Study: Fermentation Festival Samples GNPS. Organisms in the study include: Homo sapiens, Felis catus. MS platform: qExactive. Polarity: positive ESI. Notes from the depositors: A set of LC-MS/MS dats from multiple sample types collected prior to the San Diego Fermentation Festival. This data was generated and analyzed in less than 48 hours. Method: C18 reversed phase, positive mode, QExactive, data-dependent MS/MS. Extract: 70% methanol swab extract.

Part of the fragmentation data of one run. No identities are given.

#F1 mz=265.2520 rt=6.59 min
107.086:296 109.101:631 111.081:156 111.117:261 119.086:38 121.101:769 123.117:211 135.117:764 137.133:163 149.024:51 149.132:453 151.148:128 163.148:189 165.163:58 177.163:38 205.194:59 206.164:42 247.242:580 252.838:39 265.252:999

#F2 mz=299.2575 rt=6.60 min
105.070:311 107.086:404 109.065:103 109.101:999 111.081:127 111.117:467 119.086:602 121.101:443 123.081:274 123.117:550 125.096:101 133.101:789 135.117:316 137.096:363 137.132:164 147.117:563 149.133:283 151.112:289 151.148:134 161.132:434 163.148:289 165.127:180 165.163:115 175.148:286 189.163:176 221.226:149 245.226:433 263.237:169

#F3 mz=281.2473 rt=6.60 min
105.070:342 107.086:455 109.065:108 109.101:999 111.081:152 111.117:359 119.086:613 121.101:418 123.080:222 123.117:436 125.096:138 133.101:794 135.117:246 137.096:230 137.132:159 147.117:617 149.132:241 151.112:191 151.147:98 161.132:442 163.148:181 165.127:129 175.148:251 179.143:120 189.164:136 221.226:91 245.226:413 263.237:89

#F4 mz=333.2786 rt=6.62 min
105.070:390 107.086:435 109.101:604 111.044:210 111.117:250 119.086:570 121.101:459 123.117:662 131.085:102 133.101:999 135.117:344 137.096:105 137.132:201 147.117:811 149.059:264 149.132:106 161.132:724 175.111:218 175.148:746 189.164:454 193.122:372 207.136:167 221.153:229 235.170:118 269.141:372 273.259:183 287.273:243 333.279:938

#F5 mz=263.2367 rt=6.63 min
105.070:187 107.086:163 109.101:579 111.081:36 113.096:46 119.086:240 121.101:285 123.117:311 133.101:351 135.117:252 137.096:65 137.132:146 147.117:274 149.132:270 151.112:36 151.148:106 161.132:280 163.148:223 165.164:168 175.148:198 177.164:51 179.180:111 189.164:141 203.179:69 205.195:38 219.211:59 245.226:961 263.237:999

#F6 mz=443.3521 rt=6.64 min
105.070:180 107.086:313 109.101:612 111.117:244 119.086:264 121.101:461 123.117:325 133.101:396 135.117:310 137.133:176 145.101:181 147.117:347 149.133:273 159.117:263 161.096:202 161.133:233 163.148:169 173.096:303 173.133:165 175.111:200 185.133:167 191.106:236 267.175:227 285.185:351 379.337:161 397.346:191 407.331:627 425.341:999

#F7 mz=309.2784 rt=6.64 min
105.070:242 107.086:392 109.101:999 111.081:214 111.117:609 119.086:418 121.101:498 123.081:244 123.117:616 125.097:225 133.101:680 135.116:404 137.096:285 137.132:225 147.117:601 149.132:259 151.112:210 161.132:397 165.127:282 175.148:271 177.164:195 179.143:189 189.163:201 193.122:239 193.158:199 273.257:430 291.196:339 291.268:219

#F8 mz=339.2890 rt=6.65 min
107.086:259 109.101:529 111.081:61 111.117:258 119.086:32 121.101:559 123.117:214 125.096:84 133.101:33 135.117:440 137.132:76 139.112:97 149.132:271 151.148:29 153.127:31 163.148:131 165.164:58 167.143:31 177.164:80 181.158:27 191.001:63 191.180:55 241.053:25 247.242:202 265.252:263 293.284:54 321.279:59 339.289:999

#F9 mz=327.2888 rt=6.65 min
105.070:174 107.086:173 109.101:999 111.081:117 111.117:447 119.085:186 121.101:306 123.117:518 125.096:133 125.132:118 133.101:301 135.117:205 137.096:149 137.132:195 147.116:251 149.132:120 151.112:114 151.148:126 161.133:234 165.164:115 175.148:149 183.175:284 189.164:94 191.180:112 273.258:277 281.283:93 291.267:121 327.291:416

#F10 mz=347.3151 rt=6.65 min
102.848:22 103.076:91 105.071:22 107.070:260 107.086:36 108.919:20 109.101:41 111.117:103 121.101:41 123.117:22 133.086:999 135.118:30 151.096:997 161.132:29 174.128:23 195.005:19

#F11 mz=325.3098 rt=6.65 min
105.070:105 107.086:540 109.101:653 111.081:230 111.117:325 115.075:122 119.086:93 121.101:999 123.117:317 125.096:218 133.065:144 135.117:831 137.132:117 139.112:342 145.101:87 147.080:139 147.116:110 149.132:625 153.127:270 163.148:431 167.142:127 177.164:252 181.158:115 191.180:178 195.174:57 205.195:132 233.227:57 289.288:288

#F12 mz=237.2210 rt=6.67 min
107.086:291 109.065:11 109.101:440 111.081:111 111.117:136 113.096:48 121.101:605 123.117:351 125.096:77 125.132:45 127.112:36 135.117:742 137.132:200 139.112:72 141.127:21 149.132:547 151.148:39 153.127:50 163.148:300 165.163:17 167.143:39 177.163:114 181.158:16 191.178:12 219.210:999 237.221:810

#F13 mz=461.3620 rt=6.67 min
105.070:257 107.049:222 107.086:289 109.101:438 111.117:299 119.086:256 121.101:367 123.117:385 133.101:378 135.117:362 137.133:221 145.101:245 147.117:307 149.132:211 159.117:227 161.096:226 161.133:253 163.148:205 173.133:234 177.091:238 185.132:265 189.091:351 285.184:216 301.288:224 343.299:207 397.346:342 425.342:629 443.353:999

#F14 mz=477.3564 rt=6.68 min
107.086:145 109.102:347 111.117:99 119.085:90 121.102:145 123.117:102 125.096:121 131.085:88 133.085:87 133.101:268 135.117:263 137.132:86 145.101:83 149.133:87 159.117:109 161.132:93 171.117:82 173.132:78 177.089:81 259.169:107 273.184:128 367.336:305 395.330:377 413.341:999 423.324:105 431.352:250 441.337:488 459.346:330

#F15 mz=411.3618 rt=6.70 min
105.070:212 107.086:228 109.101:334 121.101:235 123.117:219 131.085:184 133.101:224 135.117:202 137.132:145 145.101:358 147.117:381 149.132:187 157.101:547 159.117:553 161.132:245 171.117:215 173.132:264 175.112:526 185.132:160 189.127:147 211.148:189 213.164:160 225.163:157 239.179:188 253.194:295 369.316:165 393.352:999 411.364:839

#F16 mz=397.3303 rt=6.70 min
105.070:199 107.086:334 109.101:723 111.117:197 119.086:431 121.101:678 123.117:432 125.097:176 133.101:211 135.117:387 137.133:328 139.112:325 145.101:178 147.117:311 149.096:97 149.133:242 155.143:102 157.101:107 159.118:170 161.132:227 163.148:249 167.107:97 175.148:99 187.149:107 245.226:196 263.236:189 361.310:487 379.322:999

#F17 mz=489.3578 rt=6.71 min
105.034:60 105.070:50 107.086:69 109.101:152 111.117:38 119.086:47 121.102:75 123.117:49 125.059:43 132.020:45 133.086:85 133.101:40 135.117:47 151.111:66 163.076:45 268.287:38 275.276:43 283.261:58 339.267:137 341.282:64 360.152:40 383.332:184 393.315:47 411.324:477 435.324:58 461.002:43 471.345:999 475.212:47

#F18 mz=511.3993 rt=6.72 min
101.060:555 105.070:173 107.086:283 109.101:682 111.081:219 113.060:521 121.102:405 125.096:518 131.086:189 133.086:740 133.101:986 135.117:209 139.111:183 147.117:275 149.132:192 151.111:490 157.101:162 175.112:999 177.164:168 193.122:863 211.132:628 247.242:471 265.253:249 293.211:233 418.775:170 430.340:760 458.333:172 476.344:202

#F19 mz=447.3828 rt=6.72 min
107.086:177 109.101:239 121.101:162 123.117:123 131.085:120 133.101:174 135.117:199 145.101:221 147.117:280 149.132:184 157.101:307 159.117:372 161.132:121 163.148:132 173.133:227 175.112:167 185.132:140 187.148:126 189.127:118 199.148:131 211.148:121 239.179:138 253.195:258 295.242:120 321.240:121 383.369:117 393.351:999 411.362:535

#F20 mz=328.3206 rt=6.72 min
109.101:174 110.105:22 111.117:75 123.117:98 124.120:18 136.121:13 137.133:20 158.869:11 236.161:12 267.269:18 310.310:415 311.294:999 328.323:125

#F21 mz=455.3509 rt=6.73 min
105.034:241 105.070:149 107.086:301 109.102:492 119.086:220 121.101:532 123.117:256 133.101:220 135.117:374 145.101:169 147.117:227 149.060:856 149.133:202 161.132:240 163.148:151 173.132:200 175.148:145 177.164:155 187.148:250 189.163:220 191.179:179 203.180:175 245.226:198 289.179:999 325.287:359 419.334:275 437.342:795 455.356:893

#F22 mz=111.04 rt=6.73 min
111.044:902 111.081:999 111.092:609

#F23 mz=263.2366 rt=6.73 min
105.070:116 107.086:234 109.102:397 111.081:75 115.087:49 119.086:222 121.102:318 123.117:312 133.101:379 135.117:276 137.131:57 147.117:270 149.132:201 151.147:81 153.165:63 161.132:231 163.148:216 165.164:57 175.148:226 189.165:60 203.179:58 245.226:724 263.237:999

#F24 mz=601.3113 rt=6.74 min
177.029:49 179.068:192 213.029:48 215.044:36 233.093:11 241.023:31 259.034:413 287.101:25 315.096:999 369.107:43 371.122:30 387.117:13 397.102:32 397.175:20 399.190:15 415.114:16 425.170:52 427.185:37 443.180:155 445.196:32 453.164:23 471.175:198 489.187:17 499.242:587 501.258:92 527.237:283 545.248:190 601.310:576

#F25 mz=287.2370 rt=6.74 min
107.086:33 109.101:46 111.117:14 119.086:21 121.101:45 123.117:41 133.101:39 135.117:41 137.132:51 147.116:20 149.096:20 149.132:55 159.117:26 161.132:27 163.148:40 173.132:14 175.148:19 177.127:326 177.163:14 189.164:20 191.143:51 203.179:19 205.158:36 213.163:16 219.174:14 259.241:107 269.226:55 287.236:999

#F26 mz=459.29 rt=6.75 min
109.029:17 109.101:11 125.024:10 127.039:267 153.018:87 171.029:112 199.024:999 207.174:16 217.034:158 251.163:19 447.347:17

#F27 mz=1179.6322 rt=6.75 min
177.029:12 179.068:54 213.028:12 215.044:12 259.034:137 315.096:444 369.107:14 397.104:15 425.168:18 427.185:21 443.180:51 453.166:18 471.175:127 489.187:11 499.243:312 501.259:47 527.237:303 545.248:202 601.311:999

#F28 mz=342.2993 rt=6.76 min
105.070:10 107.086:44 109.101:180 111.080:13 111.117:80 121.101:125 123.117:138 125.132:12 133.101:13 135.117:99 137.132:71 149.132:19 151.149:20 163.148:13 179.179:12 193.195:39 211.205:308 261.257:160 271.241:43 279.268:385 282.316:87 289.252:56 307.263:999 325.274:188

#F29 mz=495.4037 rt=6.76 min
105.070:93 107.086:407 109.101:859 111.081:203 119.086:397 121.101:463 123.080:157 123.117:185 125.096:165 133.101:277 135.117:345 137.096:336 139.111:216 147.117:274 149.133:275 151.112:277 161.132:330 165.127:256 175.148:93 177.127:256 181.122:198 183.174:184 185.132:144 249.222:243 259.205:192 277.216:999 295.226:377 477.335:97

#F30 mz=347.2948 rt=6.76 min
103.076:445 105.070:330 107.086:590 109.101:753 111.117:357 119.086:525 121.101:691 123.117:400 125.096:200 133.101:600 135.117:689 137.132:102 147.117:999 149.132:358 151.112:184 161.132:852 163.147:333 165.128:370 175.148:426 177.163:204 179.143:519 189.164:910 203.179:827 217.195:261 231.211:108 245.224:71 301.289:661 319.297:105

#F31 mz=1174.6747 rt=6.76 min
129.070:13 131.085:11 152.994:29 162.979:25 180.989:511 191.011:10 199.000:14 216.989:14 219.005:72 235.000:129 237.052:140 244.984:74 262.995:999 275.068:32 281.006:11 291.062:25 293.114:51 319.057:245 337.069:32 347.125:30 375.120:120 393.131:107 447.347:27 449.194:92

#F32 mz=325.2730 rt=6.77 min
107.086:326 109.102:623 111.044:258 111.081:70 111.117:340 121.101:555 123.080:63 123.117:344 125.060:105 133.101:60 135.080:54 135.117:473 137.132:200 145.101:56 149.096:62 149.132:226 163.112:53 163.148:157 173.132:54 191.179:57 211.206:414 261.258:181 271.242:68 279.267:312 289.179:57 289.253:184 307.263:999 325.273:314

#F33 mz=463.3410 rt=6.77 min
105.070:123 107.086:279 109.102:500 111.081:123 119.086:308 121.101:394 123.118:234 131.085:136 133.101:332 135.117:379 145.101:134 147.117:348 149.133:129 159.117:140 161.132:130 175.148:148 191.107:220 199.148:253 203.019:150 245.154:143 259.169:284 269.187:126 287.200:143 339.305:339 399.325:999 417.335:739 427.362:158 447.343:135

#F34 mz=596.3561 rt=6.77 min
101.024:11 152.995:33 162.979:36 180.989:605 199.000:23 216.990:12 219.005:75 235.000:159 237.052:87 244.984:99 262.995:999 275.068:28 281.005:29 291.063:33 293.115:22 319.057:122 347.125:26 375.119:22 393.134:18 447.344:12 449.192:12

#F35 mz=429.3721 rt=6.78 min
105.070:263 107.086:344 109.101:437 111.117:212 119.085:245 121.101:300 123.117:314 131.085:183 133.101:312 135.117:386 137.132:187 145.101:257 147.117:429 149.132:370 157.101:491 159.117:549 161.132:297 171.116:218 173.132:219 175.111:359 187.148:207 189.127:199 199.148:195 201.164:234 253.195:304 271.206:213 393.351:922 411.363:999

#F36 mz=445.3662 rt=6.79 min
107.086:201 109.101:326 111.117:103 121.101:142 123.117:192 133.101:118 135.080:266 135.117:120 137.132:146 139.003:179 145.101:118 147.117:139 149.132:112 157.013:240 159.117:95 163.148:92 173.096:192 175.112:292 185.008:164 191.106:648 199.148:86 203.018:220 247.242:169 269.189:119 287.200:533 391.335:191 409.346:630 427.357:999

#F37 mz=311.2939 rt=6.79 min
105.070:74 107.086:569 109.101:643 111.081:315 111.117:378 119.086:137 121.101:999 123.117:356 125.096:532 133.101:77 135.117:950 139.112:434 149.132:756 153.127:271 163.112:76 163.148:438 167.143:227 177.164:310 191.179:182 205.195:80 209.116:230 219.210:71 233.226:159 237.112:181 270.278:74 275.201:147 275.273:360 293.209:326

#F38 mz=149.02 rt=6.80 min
105.034:841 107.086:35 111.044:10 121.028:170 121.101:22 131.049:29 131.085:10 149.023:999

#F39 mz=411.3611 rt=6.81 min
105.070:191 107.086:386 109.101:444 119.086:201 121.101:394 123.117:274 131.086:169 133.101:261 135.117:345 145.101:348 147.117:264 149.132:226 157.101:445 159.117:503 161.132:307 171.117:157 173.132:260 175.148:221 177.164:180 187.149:209 189.164:178 201.164:349 203.179:182 225.164:166 229.195:177 253.194:294 255.211:146 393.352:999

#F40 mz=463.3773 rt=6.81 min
105.070:360 107.086:491 109.102:999 111.117:441 119.086:418 121.101:818 123.117:545 131.085:389 133.101:538 135.117:533 145.101:571 147.117:747 149.133:520 155.070:312 159.117:553 161.132:426 163.148:499 173.132:414 175.148:335 187.148:439 189.163:445 191.107:506 213.164:330 287.200:436 341.321:364 343.336:357 427.358:933 445.365:481

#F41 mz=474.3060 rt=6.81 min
107.086:23 109.102:38 119.085:19 121.101:25 127.111:15 135.117:17 137.059:16 137.132:23 143.107:28 147.116:23 149.060:38 151.002:119 151.111:18 169.013:999 178.997:30 182.127:15 197.008:853 201.149:61 215.019:69 225.076:145 245.226:21 253.071:34 281.137:94 447.347:24

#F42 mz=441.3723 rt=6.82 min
107.086:380 109.101:910 119.086:498 121.101:602 123.117:554 133.101:334 135.117:463 137.132:346 147.117:298 149.132:410 159.117:283 161.132:336 163.148:339 173.132:287 175.148:413 189.164:338 191.179:342 199.148:266 203.179:275 205.195:301 213.163:263 221.190:577 231.210:337 235.169:279 269.226:360 405.352:999 423.368:483 441.372:496

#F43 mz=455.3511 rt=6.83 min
105.070:27 107.086:68 109.102:93 111.081:30 119.086:32 121.101:82 123.117:90 133.101:46 135.117:51 137.132:25 147.117:45 149.132:48 159.117:30 161.133:41 173.133:36 175.148:30 187.148:40 189.164:31 191.179:40 201.165:27 203.180:28 351.269:36 395.332:45 407.331:30 409.349:27 419.330:113 437.341:999 455.352:561

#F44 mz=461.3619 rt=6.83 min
107.086:566 109.101:999 111.117:265 113.097:221 119.086:346 121.101:510 123.117:532 133.101:538 135.117:505 137.132:281 145.101:388 147.117:511 149.133:425 159.117:214 161.132:437 163.148:348 175.148:338 177.091:394 177.164:327 187.148:267 189.164:437 201.164:223 203.179:288 379.335:334 397.348:473 415.356:275 425.340:609 443.351:626

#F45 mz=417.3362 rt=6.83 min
105.070:58 107.086:71 109.102:110 111.117:27 119.085:29 121.101:77 123.117:68 133.101:67 135.080:30 135.117:76 145.101:61 147.116:72 149.133:35 159.116:124 185.132:28 187.148:34 201.164:29 217.194:35 241.195:28 259.206:27 273.220:87 323.273:90 341.284:999 381.314:460 381.351:48 399.323:75 399.363:74 417.338:36

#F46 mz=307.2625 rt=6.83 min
105.071:63 107.086:206 109.102:999 119.085:147 121.101:117 123.080:63 123.117:344 131.086:85 133.101:74 135.080:56 135.117:198 137.096:67 137.132:192 145.101:68 147.117:94 149.096:81 149.132:187 151.112:89 151.148:116 153.091:68 163.148:98 165.164:81 173.132:191 181.122:59 187.148:105 271.242:100 289.252:78 300.889:59

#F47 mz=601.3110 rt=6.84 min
109.102:38 112.063:16 121.102:20 123.080:17 133.101:21 163.077:22 177.028:21 179.068:140 213.028:19 215.044:20 241.022:24 259.034:400 291.990:17 315.096:999 369.110:27 397.103:26 399.190:21 425.169:30 427.187:29 443.181:113 471.175:229 499.243:678 501.256:79 527.162:23 527.237:270 545.247:186 575.733:17 601.309:678

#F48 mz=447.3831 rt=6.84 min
105.070:114 107.086:199 109.101:331 111.117:111 119.086:137 121.101:367 123.117:151 133.101:172 135.117:226 137.132:112 145.101:139 147.117:236 149.132:188 157.101:173 159.117:237 161.132:134 163.148:121 175.112:118 185.132:130 187.148:112 201.163:132 239.179:150 253.194:187 295.241:174 383.369:162 393.351:999 411.363:699 429.376:214

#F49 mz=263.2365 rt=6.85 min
100.878:42 105.070:102 107.086:233 109.101:340 119.086:230 121.101:295 123.117:343 133.101:369 135.117:225 137.096:84 137.133:48 141.127:62 147.117:308 149.132:259 151.112:45 161.133:192 163.148:93 165.164:53 175.148:92 189.163:95 203.178:101 219.211:79 245.226:999 263.236:939

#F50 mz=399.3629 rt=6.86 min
105.070:152 107.086:135 109.101:241 115.075:120 119.086:104 121.101:127 123.117:146 125.060:106 133.101:194 135.117:149 145.101:170 147.117:228 149.132:126 159.117:512 161.132:224 173.132:236 177.127:105 187.148:171 199.148:114 201.164:203 213.164:263 215.179:126 227.179:124 241.195:142 255.210:186 381.315:230 381.352:999 399.362:358

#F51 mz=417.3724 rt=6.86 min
105.070:141 107.086:93 109.102:141 111.117:73 119.086:81 121.101:124 123.117:110 125.060:79 133.101:130 135.117:123 137.132:63 145.101:113 147.117:148 149.133:134 159.117:330 161.132:145 163.148:74 173.132:112 175.148:66 177.127:100 187.148:118 201.164:123 213.164:133 227.179:87 241.195:114 255.210:71 381.352:490 399.362:999
